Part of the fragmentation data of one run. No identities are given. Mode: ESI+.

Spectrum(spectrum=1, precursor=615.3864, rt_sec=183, mz_values=np.array([199.0205]), intensity_values=np.array([999]))

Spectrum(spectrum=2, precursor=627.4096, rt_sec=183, mz_values=np.array([203.1426, 219.1743, 434.3835, 610.3873, 627.4094]), intensity_values=np.array([29, 999, 113, 83, 697]))

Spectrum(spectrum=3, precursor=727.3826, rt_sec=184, mz_values=np.array([59.0584, 59.0639, 727.3803]), intensity_values=np.array([16, 13, 999]))

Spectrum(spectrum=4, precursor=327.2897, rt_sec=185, mz_values=np.array([57.0707, 59.0626, 327.2854]), intensity_values=np.array([27, 112, 999]))

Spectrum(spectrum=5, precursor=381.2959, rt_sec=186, mz_values=np.array([116.9684, 195.0363, 195.1148, 260.9535, 303.9791, 381.2988]), intensity_values=np.array([95, 229, 15, 71, 19, 999]))

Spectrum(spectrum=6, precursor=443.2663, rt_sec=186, mz_values=np.array([309.2106, 327.2198, 383.2440, 383.2626, 443.2690]), intensity_values=np.array([999, 106, 76, 33, 932]))

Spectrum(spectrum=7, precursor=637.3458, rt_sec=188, mz_values=np.array([146.8736, 165.0308, 232.9833, 250.9942, 293.0005, 297.1255, 325.0296, 337.0225, 353.1912, 441.9917, 442.9918, 443.2656, 469.1160, 469.1744, 503.2378, 517.2554, 525.1800, 525.2134, 577.2731, 581.2467, 619.0074, 619.0248]), intensity_values=np.array([29, 33, 353, 42, 48, 36, 171, 60, 98, 59, 50, 29, 51, 42, 876, 190, 158, 86, 999, 742, 101, 28]))

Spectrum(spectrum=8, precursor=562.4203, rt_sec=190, mz_values=np.array([104.1077, 184.0692, 217.0171, 218.0207, 236.9738, 367.2764, 368.2859, 502.2661, 502.2905, 521.2462, 562.4228]), intensity_values=np.array([46, 26, 999, 280, 23, 29, 115, 21, 71, 122, 823]))

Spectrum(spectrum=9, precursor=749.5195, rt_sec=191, mz_values=np.array([367.2766, 367.3047, 391.2218, 427.0049, 463.9662, 464.9696, 465.2500, 465.2698, 577.3795, 615.4692, 637.5212, 675.4633, 689.4957, 689.5480, 691.4701, 707.5234, 708.4631, 711.5732, 713.5610, 732.3877, 739.5284, 749.5153]), intensity_values=np.array([49, 25, 43, 15, 31, 38, 93, 23, 29, 124, 24, 62, 536, 110, 19, 19, 51, 25, 32, 58, 32, 999]))

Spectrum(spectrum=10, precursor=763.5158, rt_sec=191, mz_values=np.array([309.2098, 327.2242, 365.2366, 383.2464, 401.2569, 419.2231, 475.2949, 579.4630, 580.4063, 635.4897, 653.4997, 704.3935, 727.5361, 763.5154]), intensity_values=np.array([182, 18, 8, 100, 93, 89, 28, 6, 6, 124, 191, 7, 264, 999]))

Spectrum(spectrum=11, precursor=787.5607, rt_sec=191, mz_values=np.array([309.2108, 327.2203, 383.2463, 401.2583, 441.8687, 443.2680, 635.4889, 653.5022, 727.5374, 787.5612]), intensity_values=np.array([264, 21, 116, 65, 23, 999, 71, 115, 422, 939]))

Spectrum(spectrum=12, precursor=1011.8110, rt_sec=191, mz_values=np.array([309.2101, 383.2477, 401.2580, 635.4914, 653.5015, 667.5178, 727.5382, 1011.8100]), intensity_values=np.array([64, 26, 21, 33, 36, 985, 145, 999]))

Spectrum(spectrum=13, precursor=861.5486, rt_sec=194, mz_values=np.array([232.9846, 325.0148, 325.0290, 503.2383, 517.2604, 529.2439, 559.2583, 575.4546, 577.2769, 577.3161, 705.4563, 705.4919, 765.4794, 791.4624, 801.4438, 820.5417, 861.5508]), intensity_values=np.array([58, 13, 54, 330, 122, 17, 12, 18, 507, 12, 27, 20, 59, 21, 81, 29, 999]))

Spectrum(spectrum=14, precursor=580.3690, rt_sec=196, mz_values=np.array([116.9660, 195.0354, 203.1394, 219.1744, 386.2315, 460.1642, 539.2310]), intensity_values=np.array([90, 999, 24, 249, 24, 26, 67]))

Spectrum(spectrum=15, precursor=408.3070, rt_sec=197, mz_values=np.array([81.0210, 116.9665, 150.0888, 164.1091, 195.0368, 206.1534, 214.1145, 214.1536, 220.1663, 221.1735, 222.1803, 248.1591, 249.1712, 250.1780, 266.1727, 294.1780, 307.2499, 307.2748, 348.2707, 362.2992, 366.1526, 367.2979]), intensity_values=np.array([156, 82, 117, 83, 314, 81, 114, 168, 83, 743, 65, 102, 109, 999, 452, 119, 284, 133, 97, 251, 66, 66]))

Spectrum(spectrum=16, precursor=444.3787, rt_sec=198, mz_values=np.array([59.0649, 59.0737, 195.0392, 323.2301, 324.2312, 324.2550, 342.2403, 444.3843]), intensity_values=np.array([509, 136, 43, 249, 402, 83, 228, 999]))

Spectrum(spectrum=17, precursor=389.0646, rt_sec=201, mz_values=np.array([116.9683, 134.9787, 152.9885, 195.0356, 371.0537, 389.0628]), intensity_values=np.array([326, 45, 23, 999, 200, 77]))

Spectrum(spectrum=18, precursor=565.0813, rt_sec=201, mz_values=np.array([116.9682, 195.0352, 268.9496, 310.9952, 329.0066, 371.0536, 565.0833]), intensity_values=np.array([34, 277, 49, 54, 161, 999, 115]))

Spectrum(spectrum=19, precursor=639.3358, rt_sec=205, mz_values=np.array([195.0373, 297.1198, 353.1847, 583.2947, 639.3434]), intensity_values=np.array([178, 24, 27, 198, 999]))

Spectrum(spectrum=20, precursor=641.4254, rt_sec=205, mz_values=np.array([219.1739, 624.4047, 641.4308]), intensity_values=np.array([999, 49, 420]))

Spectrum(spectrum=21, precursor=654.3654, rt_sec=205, mz_values=np.array([353.1872, 525.2258, 581.2415, 581.2765, 635.3155, 637.3424, 654.3560]), intensity_values=np.array([60, 22, 36, 158, 40, 999, 176]))

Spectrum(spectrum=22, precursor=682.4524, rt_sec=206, mz_values=np.array([59.0632, 59.0694, 59.0845, 637.3245, 637.3408, 637.3695, 682.4501]), intensity_values=np.array([275, 73, 44, 241, 999, 530, 648]))

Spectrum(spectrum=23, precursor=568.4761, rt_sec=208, mz_values=np.array([89.0612, 327.2072, 510.2914, 510.3097, 515.4672, 533.4603, 551.4615, 568.4783]), intensity_values=np.array([41, 157, 98, 86, 198, 101, 498, 999]))

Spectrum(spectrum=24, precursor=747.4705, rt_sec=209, mz_values=np.array([184.0712, 248.1104, 276.0916, 294.1103, 382.1378, 400.1511, 438.1972, 438.2149, 488.1732, 506.1873, 544.2480, 544.2628, 562.2271, 562.2538, 618.3167, 618.3408, 674.3627, 674.3864, 747.4719]), intensity_values=np.array([83, 50, 217, 155, 62, 43, 45, 45, 41, 239, 87, 25, 76, 738, 999, 106, 304, 187, 539]))

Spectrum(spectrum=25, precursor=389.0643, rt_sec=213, mz_values=np.array([116.9685, 134.9785, 152.9887, 195.0357, 371.0545, 389.0651]), intensity_values=np.array([328, 46, 24, 999, 155, 52]))

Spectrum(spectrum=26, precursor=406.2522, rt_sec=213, mz_values=np.array([116.9657, 195.0350, 406.2562]), intensity_values=np.array([20, 128, 999]))

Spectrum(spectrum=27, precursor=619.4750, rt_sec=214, mz_values=np.array([184.0715, 339.2473, 357.2816]), intensity_values=np.array([999, 117, 161]))

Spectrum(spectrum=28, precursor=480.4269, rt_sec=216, mz_values=np.array([57.0765, 127.1464, 133.0863, 195.0371, 286.3099, 286.3398, 463.4005, 463.4245, 480.4234]), intensity_values=np.array([52, 58, 79, 48, 233, 58, 999, 185, 716]))

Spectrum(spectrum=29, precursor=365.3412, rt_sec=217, mz_values=np.array([67.0553, 67.0651, 81.0689, 84.0809, 109.1034, 116.9666, 171.1109, 175.9187, 195.0364, 239.2342, 264.1387]), intensity_values=np.array([145, 51, 112, 34, 999, 81, 367, 50, 200, 29, 91]))

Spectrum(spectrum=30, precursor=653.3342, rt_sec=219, mz_values=np.array([181.0256, 267.1447, 273.0296, 329.1008, 369.1837, 385.1687, 409.0632, 447.1712, 485.0948, 541.1616, 541.2070, 597.2192, 597.2775, 653.3342]), intensity_values=np.array([71, 23, 42, 41, 999, 35, 81, 241, 32, 295, 23, 538, 41, 866]))

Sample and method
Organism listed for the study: Homo sapiens/Rattus norvegicus
Method: QTOF positive mode
Title: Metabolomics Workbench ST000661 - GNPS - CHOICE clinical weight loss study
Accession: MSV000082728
